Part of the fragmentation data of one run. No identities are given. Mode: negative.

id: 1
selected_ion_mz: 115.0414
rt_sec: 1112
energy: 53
mz: [109.192, 96.890, 91.450, 83.286, 73.790]
intensity: [77, 100, 90, 82, 80]

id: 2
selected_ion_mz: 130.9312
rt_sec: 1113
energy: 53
mz: [111.619, 98.599, 92.396, 92.253, 91.973, 85.066]
intensity: [63, 59, 50, 58, 56, 100]

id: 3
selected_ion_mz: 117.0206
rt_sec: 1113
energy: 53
mz: [100.129, 99.927, 73.030, 71.050]
intensity: [27, 100, 36, 30]

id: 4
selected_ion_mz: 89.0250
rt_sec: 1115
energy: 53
mz: [89.025, 87.009, 71.014]
intensity: [100, 2, 3]

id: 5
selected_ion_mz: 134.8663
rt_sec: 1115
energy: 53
mz: [134.867, 92.927, 87.626, 80.611, 76.807, 59.745]
intensity: [100, 6, 8, 8, 6, 7]

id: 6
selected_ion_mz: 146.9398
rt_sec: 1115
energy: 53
mz: [102.950, 89.025, 87.926, 61.988]
intensity: [9, 5, 9, 100]

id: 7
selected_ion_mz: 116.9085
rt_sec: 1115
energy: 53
mz: [99.927, 73.030, 62.934]
intensity: [100, 26, 24]

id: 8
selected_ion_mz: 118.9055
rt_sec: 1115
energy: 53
mz: [62.750, 59.668, 58.857, 55.295, 54.396]
intensity: [89, 93, 86, 87, 100]

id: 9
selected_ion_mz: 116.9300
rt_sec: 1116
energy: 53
mz: [116.930, 99.927, 73.030]
intensity: [95, 100, 27]

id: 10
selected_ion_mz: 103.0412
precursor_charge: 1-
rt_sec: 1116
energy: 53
mz: [96.679, 67.916, 64.662, 62.177, 61.740, 59.014, 56.527, 52.390]
intensity: [88, 96, 92, 84, 87, 100, 83, 83]

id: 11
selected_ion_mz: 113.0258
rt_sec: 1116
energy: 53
mz: [102.066, 68.996]
intensity: [4, 100]

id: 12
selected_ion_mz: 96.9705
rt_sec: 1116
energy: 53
mz: [79.958, 78.959, 77.618, 72.448, 58.790]
intensity: [44, 100, 16, 17, 13]

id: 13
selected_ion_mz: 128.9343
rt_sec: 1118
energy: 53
mz: [84.944, 84.408, 79.300, 51.518]
intensity: [100, 45, 44, 34]

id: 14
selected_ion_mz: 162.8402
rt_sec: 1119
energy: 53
mz: [162.840, 138.123, 125.483, 93.174, 75.285, 61.438]
intensity: [100, 13, 16, 12, 12, 10]

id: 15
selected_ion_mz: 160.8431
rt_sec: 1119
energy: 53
mz: [160.843, 118.109, 73.030, 57.011]
intensity: [100, 12, 16, 10]

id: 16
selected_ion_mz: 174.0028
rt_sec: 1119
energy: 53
mz: [159.561, 142.279, 79.313, 66.406, 63.369, 61.988]
intensity: [6, 5, 6, 5, 4, 100]

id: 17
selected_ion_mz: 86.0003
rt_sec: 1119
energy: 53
mz: [86.000, 74.844, 72.106, 64.421, 54.482, 53.731]
intensity: [100, 77, 66, 70, 73, 58]

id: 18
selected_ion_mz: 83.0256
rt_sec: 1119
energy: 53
mz: [83.026, 57.411, 55.243, 54.344, 51.713]
intensity: [100, 38, 40, 39, 36]

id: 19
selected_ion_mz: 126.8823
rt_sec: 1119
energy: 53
mz: [107.915, 82.947, 56.807, 55.546, 53.562]
intensity: [10, 100, 9, 8, 8]

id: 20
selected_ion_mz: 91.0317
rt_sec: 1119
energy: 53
mz: [91.029, 85.664, 81.625, 51.682]
intensity: [100, 22, 19, 21]

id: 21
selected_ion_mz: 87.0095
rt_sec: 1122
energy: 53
mz: [87.009, 84.400, 71.854, 64.162, 55.685]
intensity: [100, 19, 21, 20, 22]

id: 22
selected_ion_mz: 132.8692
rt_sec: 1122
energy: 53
mz: [132.869, 83.957, 79.960, 75.573, 74.513, 54.552, 51.857]
intensity: [100, 8, 7, 7, 9, 6, 6]

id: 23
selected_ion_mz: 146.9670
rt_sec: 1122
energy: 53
mz: [102.950, 92.019, 89.025, 87.926, 61.988]
intensity: [6, 4, 9, 6, 100]

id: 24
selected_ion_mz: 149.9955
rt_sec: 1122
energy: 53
mz: [102.571, 76.691, 66.667, 61.097, 60.841]
intensity: [100, 89, 82, 86, 84]

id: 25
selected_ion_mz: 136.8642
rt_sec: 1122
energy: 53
mz: [136.864, 109.299, 93.035, 77.536, 71.596, 60.555, 57.885, 56.681, 54.915, 53.867]
intensity: [93, 21, 100, 21, 18, 18, 18, 17, 18, 18]

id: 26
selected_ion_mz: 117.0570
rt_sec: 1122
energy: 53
mz: [100.798, 99.927, 91.760, 70.193]
intensity: [34, 100, 34, 33]

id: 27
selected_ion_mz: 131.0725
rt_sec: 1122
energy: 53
mz: [131.073, 106.680, 101.525, 85.067, 73.356, 57.341, 50.998]
intensity: [89, 68, 64, 100, 59, 55, 56]

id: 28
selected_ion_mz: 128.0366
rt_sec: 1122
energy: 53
mz: [128.036, 113.210, 112.190, 99.222, 99.048, 83.196, 68.509, 63.327, 57.342, 51.093]
intensity: [100, 25, 25, 24, 46, 25, 23, 22, 22, 20]

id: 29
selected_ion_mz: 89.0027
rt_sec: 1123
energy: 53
mz: [87.009, 71.014]
intensity: [100, 95]

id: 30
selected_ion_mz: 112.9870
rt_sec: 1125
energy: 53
mz: [68.996]
intensity: [100]

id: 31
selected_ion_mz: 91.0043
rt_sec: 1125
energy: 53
mz: [76.170, 68.045, 64.350, 60.514, 59.703, 57.347, 57.335]
intensity: [100, 78, 79, 82, 70, 75, 84]

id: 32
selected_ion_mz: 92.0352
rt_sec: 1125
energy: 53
mz: [92.035, 89.987, 78.864, 62.336, 53.483, 53.335]
intensity: [100, 4, 4, 4, 4, 3]

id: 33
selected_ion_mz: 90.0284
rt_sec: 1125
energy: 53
mz: [90.028, 73.736, 70.123, 69.116, 61.679, 58.886, 57.310]
intensity: [100, 5, 5, 4, 4, 4, 4]

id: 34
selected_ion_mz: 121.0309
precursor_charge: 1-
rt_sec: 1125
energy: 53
mz: [121.031, 72.742, 65.812, 64.128]
intensity: [100, 11, 14, 12]

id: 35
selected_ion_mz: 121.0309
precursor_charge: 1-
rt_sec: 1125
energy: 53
mz: [94.031, 85.032, 84.313, 66.363, 61.988, 50.789]
intensity: [100, 39, 37, 38, 92, 42]

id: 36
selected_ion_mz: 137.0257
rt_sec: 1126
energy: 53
mz: [122.766, 105.266, 99.424, 93.036, 90.171, 82.690, 77.118, 67.514, 60.775, 53.553]
intensity: [21, 22, 22, 100, 20, 23, 21, 19, 20, 21]

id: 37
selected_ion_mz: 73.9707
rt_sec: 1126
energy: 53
mz: [73.971, 61.081, 59.690]
intensity: [100, 92, 93]

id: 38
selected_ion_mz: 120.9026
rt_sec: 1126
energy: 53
mz: [112.155, 53.408, 51.396]
intensity: [100, 80, 66]

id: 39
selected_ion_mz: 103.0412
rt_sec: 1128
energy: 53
mz: [103.041, 73.030, 59.014, 58.073, 57.034]
intensity: [56, 37, 100, 16, 24]

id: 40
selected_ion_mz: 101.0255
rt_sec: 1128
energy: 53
mz: [97.291, 91.598, 83.008, 80.271, 73.030, 51.369, 51.193]
intensity: [91, 93, 76, 77, 100, 70, 62]

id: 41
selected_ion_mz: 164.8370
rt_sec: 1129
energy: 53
mz: [164.837, 118.713, 94.069, 54.675]
intensity: [100, 46, 48, 40]

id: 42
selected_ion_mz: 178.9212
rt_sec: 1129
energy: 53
mz: [178.922, 123.832, 105.812, 89.474, 77.409, 53.275]
intensity: [100, 51, 54, 48, 50, 40]

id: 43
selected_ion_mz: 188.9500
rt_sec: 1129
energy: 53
mz: [176.928, 144.961, 134.172, 96.875, 71.047, 65.074, 55.981]
intensity: [78, 100, 79, 80, 86, 75, 74]

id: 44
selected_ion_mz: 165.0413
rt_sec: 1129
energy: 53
mz: [158.029, 144.806, 117.162, 102.480, 79.909, 68.786, 55.613]
intensity: [87, 85, 80, 100, 88, 82, 76]

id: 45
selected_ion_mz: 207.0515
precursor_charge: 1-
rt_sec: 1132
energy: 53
mz: [69.277, 63.520]
intensity: [86, 100]

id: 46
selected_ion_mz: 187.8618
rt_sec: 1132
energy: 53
mz: [159.879, 141.869, 92.968, 90.014, 88.103, 61.988]
intensity: [82, 100, 52, 67, 55, 96]

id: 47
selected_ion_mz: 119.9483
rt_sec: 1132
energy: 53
mz: [84.721, 61.988]
intensity: [18, 100]

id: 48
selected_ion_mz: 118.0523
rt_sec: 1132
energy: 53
mz: [95.592, 91.974, 74.271, 74.025, 72.009, 61.424, 52.435, 52.373]
intensity: [77, 84, 77, 100, 86, 85, 60, 74]

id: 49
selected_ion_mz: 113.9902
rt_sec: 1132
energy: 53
mz: [96.894, 84.895, 83.649, 81.499, 60.995, 59.465]
intensity: [81, 100, 99, 76, 68, 90]

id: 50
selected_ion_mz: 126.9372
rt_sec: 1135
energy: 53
mz: [99.944, 82.946, 78.834, 67.598, 67.411, 57.637, 54.628, 53.863]
intensity: [17, 100, 18, 18, 18, 15, 17, 15]

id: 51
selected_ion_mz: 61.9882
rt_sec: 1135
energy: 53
mz: [61.988]
intensity: [100]

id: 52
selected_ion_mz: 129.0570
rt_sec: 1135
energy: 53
mz: [105.876, 84.944, 80.333, 78.244, 74.392, 63.747]
intensity: [40, 100, 39, 34, 42, 37]

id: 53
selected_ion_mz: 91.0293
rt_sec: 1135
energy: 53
mz: [91.029, 71.504, 63.671, 52.893]
intensity: [100, 29, 26, 27]

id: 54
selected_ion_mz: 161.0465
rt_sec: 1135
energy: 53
mz: [151.465, 113.325, 77.158, 73.030, 66.497, 63.400, 62.218, 59.055, 58.300, 54.239]
intensity: [52, 62, 46, 100, 50, 49, 44, 47, 43, 45]

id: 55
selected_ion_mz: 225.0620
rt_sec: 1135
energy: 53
mz: [206.231, 158.256, 89.025, 62.588, 57.540]
intensity: [100, 95, 88, 78, 75]

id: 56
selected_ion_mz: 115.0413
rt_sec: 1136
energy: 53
mz: [70.751, 59.665, 56.990]
intensity: [86, 87, 100]

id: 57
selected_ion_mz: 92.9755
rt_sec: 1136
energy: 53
mz: [78.105, 74.339, 57.353]
intensity: [100, 92, 77]

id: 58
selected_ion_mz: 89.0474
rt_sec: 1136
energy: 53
mz: [87.009, 72.993, 71.014]
intensity: [88, 22, 100]

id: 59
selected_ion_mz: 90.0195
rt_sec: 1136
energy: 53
mz: [68.832, 66.825]
intensity: [97, 100]

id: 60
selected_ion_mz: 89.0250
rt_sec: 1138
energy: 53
mz: [89.025, 87.009, 71.014]
intensity: [100, 2, 3]

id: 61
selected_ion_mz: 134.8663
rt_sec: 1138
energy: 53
mz: [134.867, 126.096, 106.949, 89.025, 75.009]
intensity: [100, 8, 9, 9, 9]

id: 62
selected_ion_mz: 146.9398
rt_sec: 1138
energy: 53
mz: [128.861, 102.950, 98.023, 91.976, 89.025, 87.926, 61.988]
intensity: [5, 8, 4, 5, 10, 10, 100]

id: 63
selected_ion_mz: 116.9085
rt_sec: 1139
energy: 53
mz: [99.927, 57.047, 54.991]
intensity: [100, 22, 19]

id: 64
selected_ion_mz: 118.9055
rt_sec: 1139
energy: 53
mz: [112.055, 108.283, 94.610, 92.899, 75.222, 70.554, 63.909, 53.477]
intensity: [93, 81, 100, 94, 97, 84, 82, 74]

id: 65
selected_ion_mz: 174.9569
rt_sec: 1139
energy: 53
mz: [146.962, 118.968, 90.972, 90.792, 88.701, 61.427, 51.143, 50.563]
intensity: [100, 93, 51, 19, 23, 16, 17, 22]

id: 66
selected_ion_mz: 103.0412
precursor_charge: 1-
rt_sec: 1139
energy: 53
mz: [101.159, 97.801, 97.615, 67.485, 60.582, 59.014, 52.921, 50.750]
intensity: [88, 89, 96, 93, 82, 100, 77, 87]

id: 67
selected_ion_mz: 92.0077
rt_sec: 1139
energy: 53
mz: [69.727, 66.293, 65.298, 65.020, 59.618, 58.603, 52.648]
intensity: [82, 84, 70, 100, 75, 75, 93]

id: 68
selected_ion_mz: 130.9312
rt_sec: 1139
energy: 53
mz: [85.066, 73.990, 70.992]
intensity: [100, 71, 71]

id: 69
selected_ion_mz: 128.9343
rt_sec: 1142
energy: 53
mz: [98.412, 84.944, 70.934, 67.295, 55.126]
intensity: [44, 100, 41, 37, 41]

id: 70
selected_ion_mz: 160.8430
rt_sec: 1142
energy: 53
mz: [160.843, 95.105, 73.030, 70.946]
intensity: [100, 19, 23, 18]

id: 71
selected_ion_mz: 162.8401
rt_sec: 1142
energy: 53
mz: [162.841, 82.291, 80.402, 56.759, 50.446]
intensity: [100, 24, 24, 22, 21]

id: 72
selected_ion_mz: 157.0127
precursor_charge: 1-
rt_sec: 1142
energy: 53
mz: [91.974, 89.025, 75.669, 53.177, 50.944]
intensity: [16, 100, 14, 14, 12]

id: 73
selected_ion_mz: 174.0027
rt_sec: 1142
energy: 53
mz: [70.053, 66.938, 61.988, 50.913]
intensity: [6, 6, 100, 7]

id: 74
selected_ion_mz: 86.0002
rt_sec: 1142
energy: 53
mz: [86.000, 80.841]
intensity: [100, 35]

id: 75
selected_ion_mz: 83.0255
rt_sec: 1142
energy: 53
mz: [83.026, 73.333]
intensity: [100, 33]

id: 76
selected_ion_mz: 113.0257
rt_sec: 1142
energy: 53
mz: [68.996]
intensity: [100]

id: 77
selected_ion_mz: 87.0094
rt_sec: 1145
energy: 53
mz: [87.009, 80.450, 67.958, 62.779]
intensity: [100, 25, 26, 30]

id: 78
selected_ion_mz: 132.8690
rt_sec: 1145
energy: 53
mz: [132.869, 122.208, 106.050, 105.574, 83.678, 74.730, 73.354, 60.590]
intensity: [100, 8, 8, 7, 7, 8, 6, 7]

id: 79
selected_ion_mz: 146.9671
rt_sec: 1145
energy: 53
mz: [102.950, 95.935, 91.976, 89.025, 87.926, 81.020, 61.988, 58.959, 54.952]
intensity: [8, 6, 6, 16, 14, 7, 100, 6, 5]

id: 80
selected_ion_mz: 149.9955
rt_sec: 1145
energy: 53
mz: [111.208, 101.770, 91.975, 78.283, 56.835, 54.574, 54.239]
intensity: [82, 91, 100, 84, 94, 72, 80]

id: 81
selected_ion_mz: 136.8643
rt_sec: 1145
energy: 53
mz: [136.864, 109.926, 93.036, 75.912, 74.088, 73.066]
intensity: [100, 19, 89, 17, 18, 19]

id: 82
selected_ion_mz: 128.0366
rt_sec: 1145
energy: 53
mz: [128.037, 78.976, 72.727, 61.609]
intensity: [100, 57, 55, 53]

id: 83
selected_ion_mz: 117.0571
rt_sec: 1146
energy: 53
mz: [117.057, 99.927, 91.975, 73.030, 71.051, 62.089, 60.901]
intensity: [48, 100, 39, 49, 36, 31, 33]

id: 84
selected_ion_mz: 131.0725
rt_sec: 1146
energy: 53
mz: [131.072, 85.066, 65.038, 58.915]
intensity: [100, 85, 54, 48]

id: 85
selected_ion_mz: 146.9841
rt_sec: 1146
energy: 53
mz: [102.950, 89.025, 87.926, 61.988]
intensity: [9, 14, 10, 100]

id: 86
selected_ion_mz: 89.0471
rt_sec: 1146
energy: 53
mz: [87.009, 71.014]
intensity: [82, 100]

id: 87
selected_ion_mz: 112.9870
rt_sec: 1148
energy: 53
mz: [72.869, 68.996]
intensity: [4, 100]

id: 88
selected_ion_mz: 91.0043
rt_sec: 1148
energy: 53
mz: [75.830, 69.483, 65.575, 65.225, 55.504, 52.968, 52.794, 51.690]
intensity: [100, 89, 82, 83, 78, 86, 88, 81]

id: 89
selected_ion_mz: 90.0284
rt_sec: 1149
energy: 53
mz: [90.029, 86.466, 60.062, 54.403, 51.027, 50.754]
intensity: [100, 4, 4, 4, 3, 3]

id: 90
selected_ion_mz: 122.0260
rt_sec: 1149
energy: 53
mz: [122.026, 94.030, 87.076, 68.087, 61.988]
intensity: [100, 90, 40, 37, 90]

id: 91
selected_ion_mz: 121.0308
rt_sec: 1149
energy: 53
mz: [121.031, 72.431, 65.294, 62.573]
intensity: [100, 10, 9, 8]

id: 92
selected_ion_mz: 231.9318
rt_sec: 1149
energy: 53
mz: [195.954, 143.923, 125.146, 109.075, 102.967, 51.043]
intensity: [82, 83, 91, 100, 73, 71]

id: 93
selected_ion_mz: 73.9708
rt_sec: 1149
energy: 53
mz: [73.970, 69.953, 68.875, 66.526, 64.452, 52.159, 50.685]
intensity: [100, 86, 83, 84, 100, 78, 91]

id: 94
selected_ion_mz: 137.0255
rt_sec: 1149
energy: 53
mz: [137.025, 93.036, 74.016, 51.947]
intensity: [28, 100, 22, 20]

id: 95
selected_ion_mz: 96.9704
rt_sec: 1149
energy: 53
mz: [79.958, 78.959, 60.929]
intensity: [67, 100, 19]

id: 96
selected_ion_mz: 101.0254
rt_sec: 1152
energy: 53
mz: [91.974, 91.962, 89.898, 73.030]
intensity: [98, 72, 74, 100]

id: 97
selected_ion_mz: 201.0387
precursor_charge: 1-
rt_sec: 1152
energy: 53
mz: [196.525, 146.602, 118.108, 110.270, 90.153, 89.025, 83.742, 74.493, 65.092, 54.374]
intensity: [24, 26, 23, 25, 22, 100, 26, 25, 22, 17]

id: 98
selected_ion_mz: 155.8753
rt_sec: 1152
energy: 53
mz: [152.314, 128.507, 98.668, 84.663, 81.868, 81.701, 71.887, 65.203, 57.975]
intensity: [15, 13, 14, 13, 14, 14, 13, 12, 100]

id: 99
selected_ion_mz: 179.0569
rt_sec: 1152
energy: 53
mz: [145.311, 127.911, 113.444, 95.054, 93.612, 83.664, 66.043, 59.825, 59.576]
intensity: [99, 91, 98, 100, 85, 79, 82, 77, 87]

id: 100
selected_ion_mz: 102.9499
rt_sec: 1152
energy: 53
mz: [73.030, 59.014, 57.034]
intensity: [57, 100, 31]

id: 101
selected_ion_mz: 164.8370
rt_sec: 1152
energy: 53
mz: [151.209, 133.143, 104.977, 98.452, 84.332, 77.670, 70.554, 69.624, 69.244, 68.522]
intensity: [84, 93, 100, 100, 87, 84, 98, 84, 96, 89]

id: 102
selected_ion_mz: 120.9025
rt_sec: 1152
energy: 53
mz: [95.178, 93.036, 86.548, 72.999, 63.798]
intensity: [83, 88, 87, 100, 75]

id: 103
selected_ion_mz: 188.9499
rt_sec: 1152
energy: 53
mz: [93.001, 54.320, 52.899]
intensity: [100, 79, 93]

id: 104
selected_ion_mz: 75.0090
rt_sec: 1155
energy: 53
mz: [75.009, 72.993, 65.775]
intensity: [100, 10, 8]

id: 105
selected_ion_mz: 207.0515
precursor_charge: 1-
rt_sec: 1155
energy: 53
mz: [182.870, 164.209, 135.002, 120.146, 118.045, 64.921]
intensity: [89, 91, 93, 97, 100, 81]

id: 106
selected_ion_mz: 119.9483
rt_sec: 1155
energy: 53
mz: [97.618, 82.248, 61.988, 53.547, 52.775, 51.047]
intensity: [22, 20, 100, 23, 20, 16]

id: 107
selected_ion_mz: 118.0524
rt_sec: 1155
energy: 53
mz: [99.995, 74.025, 66.361, 60.487]
intensity: [92, 100, 76, 77]

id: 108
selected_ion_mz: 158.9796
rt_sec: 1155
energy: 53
mz: [120.777, 113.628, 102.990, 75.653, 56.725]
intensity: [55, 60, 100, 47, 48]

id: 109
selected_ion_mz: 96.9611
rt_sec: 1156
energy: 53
mz: [96.961, 91.973, 80.917, 79.958, 78.959]
intensity: [100, 22, 15, 40, 96]

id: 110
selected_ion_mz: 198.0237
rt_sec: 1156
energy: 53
mz: [180.432, 162.357, 110.528, 63.962, 61.988, 58.165]
intensity: [61, 71, 65, 61, 100, 57]

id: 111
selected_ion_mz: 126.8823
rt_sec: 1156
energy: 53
mz: [126.882, 82.947, 53.962]
intensity: [36, 100, 27]

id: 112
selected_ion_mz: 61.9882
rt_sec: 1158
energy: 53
mz: [61.988]
intensity: [100]

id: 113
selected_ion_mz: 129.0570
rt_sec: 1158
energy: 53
mz: [126.275, 118.692, 84.944, 52.093, 50.797]
intensity: [47, 43, 100, 39, 38]

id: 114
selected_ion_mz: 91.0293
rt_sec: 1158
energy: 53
mz: [91.030, 86.772, 85.201, 76.359, 66.762, 57.746]
intensity: [100, 30, 24, 27, 25, 25]

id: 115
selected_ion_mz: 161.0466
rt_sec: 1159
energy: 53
mz: [91.973, 88.123, 73.030, 59.014]
intensity: [100, 82, 73, 81]

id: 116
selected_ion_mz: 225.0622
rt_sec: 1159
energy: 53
mz: [219.152, 65.886, 59.155, 52.636, 51.860]
intensity: [100, 88, 85, 75, 77]

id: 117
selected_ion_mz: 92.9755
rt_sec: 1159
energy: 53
mz: [84.071, 56.992, 53.968]
intensity: [100, 96, 88]

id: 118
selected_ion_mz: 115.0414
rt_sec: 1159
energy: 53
mz: [100.989, 88.595, 84.865, 81.728, 81.015, 74.625, 74.577, 53.579, 50.132]
intensity: [79, 85, 85, 82, 100, 69, 95, 73, 67]

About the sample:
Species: Rattus norvegicus
Mass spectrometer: Thermo Q Exactive Orbitrap
Material: serum
Treatment: vehicle (saline)
Time: 3 weeks treatment
Health: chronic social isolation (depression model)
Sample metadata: group: Chronic social isolation; chromatography: HILIC; SeQuant ZIC-HILIC (150 x 2.1mm,5um)
Data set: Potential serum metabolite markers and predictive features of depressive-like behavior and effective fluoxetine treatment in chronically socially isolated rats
